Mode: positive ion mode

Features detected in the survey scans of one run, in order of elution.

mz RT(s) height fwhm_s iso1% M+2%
459.278 170 9.9e3 2 - -
315.169 170 8.8e3 2 20 -
257.161 170 6.1e3 3 - -
619.306 170 3.9e3 2 35 -
497.235 170 3.7e3 2 - -
230.212 171 9.0e3 3 - -
163.060 171 2.8e3 3 - -
474.909 172 7.8e3 2 69 -
469.750 172 6.6e3 2 - -
536.578 172 6.5e3 3 97 -
416.227 172 6.3e3 3 23 -
785.390 172 6.3e3 2 83 -
469.502 172 5.6e3 2 - -
229.139 172 3.3e3 6 - -
495.240 172 2.9e3 2 - -
301.073 172 2.8e3 17 - -
393.953 173 1.2e4 2 - -
402.691 173 8.2e3 3 37 -
402.938 173 7.7e3 2 - -
536.584 173 6.2e3 3 102 -
520.802 173 3.5e3 2 59 -
218.977 173 4.9e3 3 - -
262.044 173 2.7e3 5 - -
475.323 174 3.8e3 2 - -
513.599 174 2.9e3 2 85 -
273.955 174 6.2e3 3 - -
300.122 174 3.4e3 3 - -
195.965 174 3.2e3 3 - -
168.024 174 4.7e3 132 - -
438.586 174 4.3e3 2 96 -
657.370 174 3.1e3 2 75 -
503.301 175 5.5e3 2 - -
218.974 175 5.0e3 2 - -
423.253 175 4.3e3 2 - -
592.640 175 8.4e3 2 99 -
278.030 175 2.9e3 3 - -
471.008 176 1.9e4 2 50 -
471.259 176 1.6e4 2 - -
471.758 176 4.1e3 1 - -
480.750 176 3.0e3 3 - -
480.495 176 2.8e3 2 - -
285.159 176 9.4e3 2 - -
272.933 176 9.2e3 13 - -
627.673 176 7.7e3 2 88 -
273.951 176 6.0e3 3 - -
487.387 176 5.4e3 2 33 -
604.317 176 4.9e3 2 78 -
407.219 176 4.3e3 4 50 -
304.210 176 4.0e3 3 - -
195.958 176 2.7e3 2 - -
115.960 176 3.1e3 40 - -
515.954 176 2.9e3 2 - -
186.034 176 2.7e3 5 - -
236.999 177 5.4e3 11 - -
126.102 177 4.0e3 37 - -
400.238 177 5.9e3 2 62 -
514.797 177 2.9e3 3 60 -
448.210 177 1.0e4 2 63 -
434.222 177 6.0e3 2 - -
433.965 177 5.4e3 3 58 -
422.555 177 4.5e3 2 - -
539.265 177 2.9e3 3 - -
195.966 177 2.9e3 3 - -
529.633 178 1.4e4 2 - -
244.181 178 1.0e4 2 - -
358.270 178 3.8e3 2 - -
487.353 178 3.4e3 2 - -
344.872 178 2.7e3 13 - -
441.505 178 2.8e3 3 - -
569.311 179 1.6e4 2 25 -
256.954 179 3.5e3 17 - -
463.163 179 1.5e4 2 19 41
441.396 179 7.3e3 1 - -
621.990 179 6.1e3 2 - -
621.646 179 5.8e3 2 114 -
445.174 179 3.9e3 2 - -
375.376 179 3.9e3 2 - -
523.927 179 3.0e3 3 107 -
459.982 179 1.8e4 2 - -
468.970 179 1.2e4 2 - -
468.716 179 1.1e4 3 68 -
624.616 179 5.9e3 2 92 -
437.752 179 3.8e3 3 37 -
255.010 179 3.5e3 2 - -
578.288 179 3.4e3 3 78 -
271.168 179 2.9e3 3 - -
917.442 179 2.9e3 2 120 -
637.263 179 2.7e3 2 - -
183.184 180 1.2e4 3 - -
523.933 180 3.6e3 3 90 -
553.296 180 6.0e3 2 59 -
126.990 180 5.7e3 39 - -
316.053 181 1.9e4 2 - -
318.877 181 1.3e4 1 - -
188.917 181 1.2e4 1 - -
231.907 181 1.1e4 45 - -
280.094 181 1.0e4 2 - -
120.080 181 9.7e3 1 - -
273.954 181 8.2e3 3 - -
100.111 181 6.2e3 1 - -
77.037 181 5.7e3 1 - -
200.937 181 3.1e3 2 - -
132.902 181 2.9e3 70 - -
273.951 181 6.4e3 4 - -
307.114 181 4.6e3 2 - -
126.101 181 4.5e3 23 - -
765.381 181 4.0e3 2 66 -
544.306 182 3.6e3 2 - -
427.165 182 1.4e4 2 - -
543.796 182 5.7e3 2 - -
363.166 182 4.3e3 2 - -
472.772 182 4.0e3 1 - -
608.383 182 1.7e4 2 25 -
613.337 182 9.3e3 2 - -
283.096 182 5.4e3 2 - -
554.281 182 3.5e3 3 60 -
186.112 183 9.1e3 2 - -
274.965 183 2.8e3 2 - -
497.570 183 2.7e3 2 87 -
539.789 184 6.0e3 2 80 -
540.042 184 7.7e3 3 - -
246.045 184 8.8e3 3 - -
236.999 184 5.4e3 11 - -
593.324 184 3.7e3 2 - -
200.036 185 6.2e3 2 - -
177.021 185 5.1e3 2 - -
459.178 185 3.9e3 2 - -
174.506 185 2.9e3 2 - -
334.974 185 7.2e3 3 15 -
123.524 185 5.3e3 3 - -
264.051 185 5.3e3 2 - -
457.174 185 1.0e4 2 26 -
205.015 185 7.7e3 2 14 -
652.408 185 8.9e3 2 37 -
657.363 185 4.7e3 2 32 -
326.066 185 3.8e3 2 - -
571.061 185 3.7e3 2 - -
136.060 185 3.5e3 3 - -
218.974 186 5.3e3 21 - -
558.328 186 4.0e3 2 63 -
411.172 186 3.9e3 2 - -
118.064 186 7.7e3 4 - -
279.089 186 7.2e3 3 - -
243.206 187 1.8e4 3 - -
120.079 187 3.6e3 3 - -
326.826 187 9.2e3 2 58 -
538.250 187 8.2e3 2 32 -
489.731 187 7.8e3 2 57 -
680.357 187 4.0e3 2 45 -
940.508 187 2.7e3 2 - -
500.242 188 5.6e3 2 - -
665.982 188 3.4e3 3 126 -
499.993 188 7.9e3 2 33 -
273.166 189 1.6e4 3 - -
713.685 189 1.2e4 2 114 -
118.121 189 7.8e3 2 - -
696.433 189 5.8e3 2 - -
545.258 189 4.2e3 2 - -
713.423 189 3.6e3 2 - -
545.003 189 3.3e3 2 100 -
701.390 189 2.7e3 2 - -
217.104 189 8.5e3 3 - -
904.890 189 6.6e3 2 102 -
291.110 189 3.3e3 6 - -
301.068 189 3.2e3 2 - -
658.929 190 6.3e3 2 111 -
968.910 190 5.5e3 1 114 -
616.241 190 5.5e3 2 105 -
173.080 190 4.1e3 3 - -
220.096 190 5.9e3 2 - -
241.976 190 2.7e3 3 - -
182.435 190 1.6e4 1 - -
256.954 190 3.6e3 9 - -
115.958 190 3.1e3 11 - -
255.013 190 2.9e3 3 - -
439.165 191 1.3e4 2 21 35
186.091 191 3.8e3 1 - -
241.105 191 1.0e4 3 - -
505.297 191 6.3e3 2 15 -
505.968 191 2.9e3 2 - -
138.531 191 2.9e3 2 - -
231.907 191 6.8e3 10 - -
120.080 191 6.7e3 2 - -
192.100 191 5.8e3 2 - -
740.461 191 2.8e3 2 - -
238.105 192 5.0e3 2 - -
147.536 192 4.8e3 3 - -
735.066 192 8.7e3 2 134 -
188.069 192 6.0e3 4 - -
147.035 192 4.8e3 75 - -
345.187 192 3.1e3 2 - -
273.951 193 5.9e3 10 - -
282.903 193 3.7e3 14 - -
236.070 193 3.2e3 7 - -
218.151 193 7.3e3 5 - -
560.967 194 7.7e3 2 97 -
423.170 194 1.1e4 3 18 35
561.299 194 7.6e3 2 - -
186.091 194 3.2e3 1 - -
236.999 194 5.5e3 4 - -
